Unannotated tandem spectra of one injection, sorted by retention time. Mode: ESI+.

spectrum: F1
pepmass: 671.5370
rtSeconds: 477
masses: [376.256, 375.249, 320.228, 319.224]
heights: [19, 100, 9, 66]

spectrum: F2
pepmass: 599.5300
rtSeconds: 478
masses: [559.529, 558.326, 544.490, 543.479, 480.317, 405.285, 343.244, 340.283, 318.051, 276.232, 261.232, 243.217, 219.209, 185.132, 177.113, 163.037, 107.080, 79.058]
heights: [20, 60, 59, 100, 23, 34, 20, 32, 23, 38, 64, 22, 58, 33, 63, 22, 47, 23]

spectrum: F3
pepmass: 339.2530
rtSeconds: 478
masses: [302.072, 301.076, 299.315, 298.311, 286.188, 247.249, 239.062, 227.032, 215.890, 205.126, 177.161, 165.088, 150.135, 149.134, 135.105, 95.084, 93.072, 71.091]
heights: [6, 75, 15, 100, 7, 11, 9, 6, 6, 9, 6, 5, 5, 28, 6, 9, 6, 5]

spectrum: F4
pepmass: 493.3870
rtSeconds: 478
masses: [493.386, 455.353, 455.319, 454.337, 453.331, 385.184, 369.111, 365.251, 265.253, 216.147, 211.056, 135.114, 119.086, 109.100, 97.107, 83.087, 83.042, 67.052]
heights: [100, 4, 5, 19, 81, 3, 2, 3, 3, 3, 2, 4, 6, 12, 3, 4, 3, 6]

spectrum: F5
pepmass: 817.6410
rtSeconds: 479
masses: [537.303, 522.312, 521.307]
heights: [36, 26, 100]

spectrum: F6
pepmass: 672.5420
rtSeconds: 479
masses: [376.250, 375.251, 320.226, 319.224, 301.215]
heights: [23, 100, 19, 74, 12]

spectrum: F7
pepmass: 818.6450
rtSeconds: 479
masses: [538.302, 537.301, 522.311, 521.308]
heights: [9, 46, 30, 100]

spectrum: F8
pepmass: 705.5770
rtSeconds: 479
masses: [402.210, 401.206, 377.289, 351.255]
heights: [22, 100, 7, 3]

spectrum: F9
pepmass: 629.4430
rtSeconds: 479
masses: [624.956, 614.483, 613.485, 595.479, 593.474, 517.383, 423.350, 353.268, 351.255, 337.266, 335.261, 327.263, 279.240, 279.226, 261.222, 261.209, 161.131, 145.107]
heights: [7, 39, 100, 7, 8, 14, 9, 12, 7, 16, 16, 7, 7, 8, 9, 8, 7, 7]

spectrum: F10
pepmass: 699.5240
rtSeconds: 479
masses: [699.526, 662.463, 650.647, 534.562, 318.247]
heights: [100, 22, 24, 21, 29]

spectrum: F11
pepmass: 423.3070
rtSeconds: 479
masses: [271.241, 231.138, 217.123, 205.125, 203.179, 203.108, 191.105, 179.105, 177.088, 166.094, 165.091, 149.134, 137.096, 133.102, 119.084, 109.102, 107.085, 81.070]
heights: [5, 10, 5, 17, 13, 4, 8, 5, 5, 11, 100, 7, 8, 5, 4, 7, 5, 5]

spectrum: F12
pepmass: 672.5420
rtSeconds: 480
masses: [376.265, 376.244, 375.248, 320.229, 319.222, 184.076]
heights: [13, 14, 100, 18, 71, 22]

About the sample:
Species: Lecanicillium psalliotae
Acquired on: Xevo TQ MS
Medium: oats
Strain: H35
Study: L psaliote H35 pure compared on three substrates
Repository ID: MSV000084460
